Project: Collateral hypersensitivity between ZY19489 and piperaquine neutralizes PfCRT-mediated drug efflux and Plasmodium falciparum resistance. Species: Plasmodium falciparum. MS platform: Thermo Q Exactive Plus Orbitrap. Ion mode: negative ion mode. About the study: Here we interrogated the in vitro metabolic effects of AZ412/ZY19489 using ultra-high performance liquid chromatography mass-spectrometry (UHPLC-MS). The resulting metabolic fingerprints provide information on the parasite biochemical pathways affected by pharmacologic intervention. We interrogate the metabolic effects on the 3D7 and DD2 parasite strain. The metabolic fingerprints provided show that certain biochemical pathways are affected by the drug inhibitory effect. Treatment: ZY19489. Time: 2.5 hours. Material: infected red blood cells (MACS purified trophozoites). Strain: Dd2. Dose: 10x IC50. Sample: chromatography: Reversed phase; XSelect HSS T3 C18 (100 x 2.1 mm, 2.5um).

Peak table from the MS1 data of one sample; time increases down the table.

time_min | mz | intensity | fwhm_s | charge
1.18 | 373.011 | 3.6e5 | 23 | 1
1.18 | 664.984 | 3.3e5 | 8 | 1
1.18 | 500.977 | 3.0e5 | 9 | 1
1.18 | 746.987 | 2.8e5 | 7 | 1
1.18 | 306.981 | 1.1e5 | 22 | -
1.18 | 634.994 | 9.8e4 | 14 | -
1.18 | 497.061 | 7.5e4 | 9 | -
1.18 | 680.958 | 6.7e4 | 8 | -
1.19 | 388.985 | 1.2e5 | 23 | -
1.20 | 263.097 | 1.6e5 | 6 | -
1.20 | 348.066 | 1.5e5 | 4 | -
1.20 | 250.166 | 1.3e5 | 4 | -
1.20 | 430.068 | 1.0e5 | 4 | -
1.20 | 222.135 | 8.8e4 | 4 | -
1.20 | 512.071 | 8.7e4 | 4 | -
1.21 | 154.062 | 3.6e5 | 5 | -
1.21 | 184.059 | 3.2e5 | 4 | -
1.21 | 173.104 | 3.2e5 | 5 | -
1.21 | 102.056 | 2.9e5 | 5 | -
1.21 | 236.065 | 2.4e5 | 4 | -
1.21 | 255.108 | 1.8e5 | 5 | -
1.21 | 266.062 | 1.3e5 | 4 | -
1.21 | 337.111 | 1.0e5 | 4 | -
1.24 | 217.003 | 1.2e5 | 5 | -
1.25 | 213.049 | 4.3e5 | 4 | -
1.25 | 186.038 | 3.9e5 | 4 | -
1.25 | 156.028 | 2.6e5 | 4 | -
1.25 | 295.052 | 1.5e5 | 3 | -
1.25 | 268.041 | 9.1e4 | 4 | -
1.25 | 377.056 | 7.9e4 | 3 | -
1.25 | 238.031 | 7.5e4 | 4 | -
1.26 | 309.068 | 2.0e5 | 4 | -
1.26 | 170.043 | 1.3e5 | 4 | -
1.26 | 391.071 | 9.6e4 | 3 | -
1.27 | 104.035 | 3.2e5 | 5 | -
1.27 | 200.054 | 1.1e5 | 4 | -
1.27 | 88.040 | 9.6e4 | 5 | -
1.27 | 483.101 | 9.2e4 | 4 | -
1.27 | 272.086 | 8.4e4 | 4 | -
1.27 | 113.036 | 7.8e4 | 5 | -
1.27 | 299.097 | 7.0e4 | 3 | -
1.28 | 284.099 | 4.4e5 | 3 | 1
1.28 | 401.098 | 2.7e5 | 4 | 1
1.28 | 225.062 | 1.9e5 | 8 | -
1.28 | 335.069 | 1.8e5 | 8 | -
1.28 | 391.127 | 1.4e5 | 4 | -
1.28 | 364.116 | 1.3e5 | 4 | -
1.28 | 305.079 | 1.0e5 | 4 | -
1.28 | 313.113 | 9.7e4 | 4 | -
1.28 | 254.088 | 9.6e4 | 3 | -
1.29 | 405.143 | 4.2e5 | 5 | 1
1.29 | 298.114 | 3.9e5 | 3 | 1
1.29 | 118.051 | 3.8e5 | 6 | -
1.29 | 311.110 | 2.3e5 | 4 | 1
1.29 | 321.080 | 2.1e5 | 6 | 1
1.29 | 237.084 | 1.4e5 | 9 | -
1.29 | 268.104 | 1.2e5 | 4 | -
1.29 | 579.175 | 9.4e4 | 7 | 1
1.29 | 369.145 | 9.1e4 | 6 | -
1.29 | 487.146 | 7.0e4 | 4 | -
1.30 | 130.051 | 2.2e5 | 7 | 1
1.30 | 757.254 | 9.0e4 | 6 | 1
1.30 | 310.115 | 9.0e4 | 5 | -
1.31 | 383.161 | 4.6e5 | 7 | 1
1.31 | 498.176 | 2.1e5 | 7 | 1
1.34 | 89.024 | 6.4e5 | 11 | 1
1.34 | 119.035 | 4.0e5 | 10 | 1
1.34 | 143.035 | 3.4e5 | 9 | 1
1.34 | 513.146 | 1.4e5 | 8 | 1
1.34 | 359.120 | 1.2e5 | 6 | -
1.35 | 113.024 | 4.2e5 | 8 | 1
1.35 | 735.271 | 2.6e5 | 7 | 1
1.35 | 499.168 | 1.2e5 | 7 | -
1.35 | 149.045 | 9.9e4 | 9 | -
1.36 | 238.089 | 2.7e5 | 10 | -
1.36 | 131.035 | 1.5e5 | 14 | -
1.37 | 238.091 | 2.6e5 | 10 | -
1.38 | 101.024 | 4.7e5 | 14 | 1
1.38 | 713.289 | 3.8e5 | 5 | 1
1.41 | 237.086 | 2.1e5 | 3 | -
1.43 | 658.257 | 3.3e5 | 4 | 1
1.43 | 616.210 | 8.5e4 | 4 | -
1.44 | 221.067 | 3.3e5 | 23 | -
1.44 | 600.221 | 7.1e4 | 4 | -
1.45 | 422.144 | 1.4e5 | 6 | -
1.46 | 400.093 | 7.0e4 | 10 | -
1.47 | 320.075 | 2.7e5 | 6 | -
1.47 | 561.177 | 2.1e5 | 6 | 1
1.47 | 603.224 | 1.2e5 | 6 | 1
1.48 | 114.056 | 6.2e5 | 12 | 1
1.48 | 281.031 | 3.3e5 | 6 | 1
1.48 | 425.146 | 3.1e5 | 6 | 1
1.48 | 506.144 | 1.2e5 | 7 | 1
1.48 | 464.097 | 1.0e5 | 6 | -
1.49 | 228.064 | 3.0e5 | 11 | 1
1.50 | 222.015 | 2.3e5 | 11 | -
1.59 | 156.991 | 1.6e5 | 30 | -
1.59 | 223.020 | 7.8e4 | 33 | -
1.63 | 308.208 | 6.0e5 | 291 | 1
1.63 | 248.187 | 2.0e5 | 172 | 1
1.63 | 340.198 | 1.5e5 | 169 | -
1.64 | 223.082 | 2.7e5 | 8 | 1
1.64 | 195.087 | 2.6e5 | 4 | -
1.66 | 280.140 | 8.0e4 | 5 | -
1.67 | 198.075 | 3.2e5 | 5 | 1
1.67 | 299.138 | 1.0e5 | 4 | -
1.67 | 184.059 | 8.9e4 | 5 | -
1.76 | 271.022 | 7.2e4 | 7 | -
1.77 | 211.001 | 1.2e5 | 7 | -
1.77 | 128.072 | 1.1e5 | 6 | -
1.83 | 127.001 | 1.2e5 | 54 | -
1.95 | 168.067 | 1.8e5 | 11 | 1
2.06 | 230.047 | 1.4e5 | 6 | -
2.37 | 132.012 | 1.6e5 | 4 | -
2.45 | 202.987 | 1.1e5 | 50 | -
2.46 | 217.003 | 4.3e5 | 114 | -
2.46 | 300.127 | 1.0e5 | 66 | 1
2.47 | 387.118 | 1.5e5 | 28 | -
2.57 | 288.077 | 7.1e4 | 9 | -
2.58 | 283.164 | 1.7e5 | 6 | 1
2.58 | 198.075 | 8.8e4 | 9 | -
2.60 | 212.090 | 2.6e5 | 8 | 1
2.78 | 150.042 | 7.6e4 | 8 | -
2.81 | 283.164 | 1.7e5 | 6 | 1
2.81 | 226.075 | 7.9e4 | 8 | -
2.82 | 212.090 | 2.5e5 | 8 | 1
2.82 | 198.075 | 8.7e4 | 9 | -
2.96 | 262.070 | 1.2e5 | 7 | -
2.98 | 116.929 | 4.4e5 | 103 | -
3.10 | 217.034 | 9.6e4 | 8 | -
3.10 | 293.052 | 6.9e4 | 5 | -
3.20 | 158.939 | 7.8e4 | 46 | -
3.21 | 189.052 | 1.2e5 | 8 | -
3.33 | 155.002 | 8.2e4 | 113 | -
3.34 | 135.045 | 4.2e5 | 198 | -
3.52 | 116.929 | 4.2e5 | 2 | -
3.52 | 228.049 | 1.4e5 | 9 | -
3.56 | 373.209 | 2.5e5 | 7 | 1
3.56 | 146.065 | 7.1e4 | 4 | -
3.57 | 160.935 | 6.0e5 | 22 | -
3.59 | 146.042 | 3.1e5 | 5 | -
3.59 | 146.064 | 1.2e5 | 3 | -
3.60 | 102.056 | 5.2e5 | 6 | -
3.60 | 146.027 | 9.0e4 | 3 | -
3.61 | 146.058 | 1.8e5 | 6 | -
3.63 | 201.981 | 8.3e4 | 13 | -
3.64 | 102.056 | 5.8e5 | 7 | 1
3.64 | 293.099 | 5.3e5 | 9 | 1
3.64 | 245.971 | 2.5e5 | 12 | -
3.64 | 147.043 | 1.4e5 | 12 | -
3.64 | 183.971 | 1.2e5 | 12 | -
3.64 | 200.093 | 1.1e5 | 13 | -
3.64 | 346.011 | 8.7e4 | 14 | -
3.68 | 478.099 | 8.2e4 | 12 | 1
3.69 | 204.942 | 8.4e4 | 22 | -
3.71 | 116.929 | 5.6e5 | 168 | -
3.71 | 159.939 | 1.5e5 | 23 | -
3.71 | 331.046 | 1.3e5 | 16 | -
3.74 | 244.014 | 8.8e4 | 13 | -
3.78 | 168.028 | 9.8e4 | 13 | -
3.94 | 202.987 | 8.3e4 | 17 | -
4.00 | 229.083 | 2.9e5 | 10 | 1
4.06 | 243.099 | 1.6e5 | 10 | 1
4.13 | 88.040 | 1.5e5 | 11 | -
4.13 | 229.998 | 7.4e4 | 17 | -
4.14 | 133.033 | 5.4e5 | 11 | -
4.14 | 214.033 | 1.4e5 | 19 | -
4.14 | 115.004 | 1.2e5 | 11 | -
4.14 | 186.077 | 1.0e5 | 10 | -
4.14 | 231.955 | 7.5e4 | 8 | -
4.15 | 287.050 | 4.7e5 | 11 | 1
4.15 | 114.020 | 1.1e5 | 19 | -
4.29 | 171.041 | 9.5e4 | 10 | -
4.29 | 189.052 | 7.0e4 | 8 | -
4.42 | 246.073 | 1.0e5 | 10 | -
5.12 | 333.059 | 1.1e5 | 7 | 1
5.13 | 300.127 | 7.4e4 | 74 | -
5.43 | 179.056 | 2.0e5 | 6 | 1
5.51 | 277.054 | 7.0e4 | 5 | -
5.54 | 135.030 | 2.9e5 | 5 | -
6.40 | 246.075 | 1.5e5 | 8 | 1
6.55 | 247.094 | 7.3e4 | 25 | 1
6.67 | 267.073 | 1.9e5 | 6 | 1
6.67 | 232.975 | 1.0e5 | 87 | -
6.70 | 547.121 | 3.0e5 | 11 | 1
6.91 | 202.987 | 1.2e5 | 48 | -
6.99 | 116.929 | 4.3e5 | 43 | -
7.05 | 247.094 | 3.5e5 | 11 | 1
7.05 | 467.035 | 2.1e5 | 7 | 1
7.08 | 249.978 | 2.1e5 | 173 | -
7.08 | 155.002 | 1.6e5 | 60 | -
7.08 | 176.056 | 7.2e4 | 13 | -
7.08 | 234.976 | 6.9e4 | 45 | -
7.09 | 291.989 | 1.1e5 | 39 | -
7.10 | 217.003 | 5.9e5 | 50 | -
7.10 | 105.017 | 9.8e4 | 27 | -
7.10 | 127.001 | 8.0e4 | 70 | -
7.14 | 304.115 | 9.9e4 | 7 | -
7.15 | 211.001 | 1.2e5 | 9 | -
7.16 | 164.957 | 6.9e4 | 4 | -
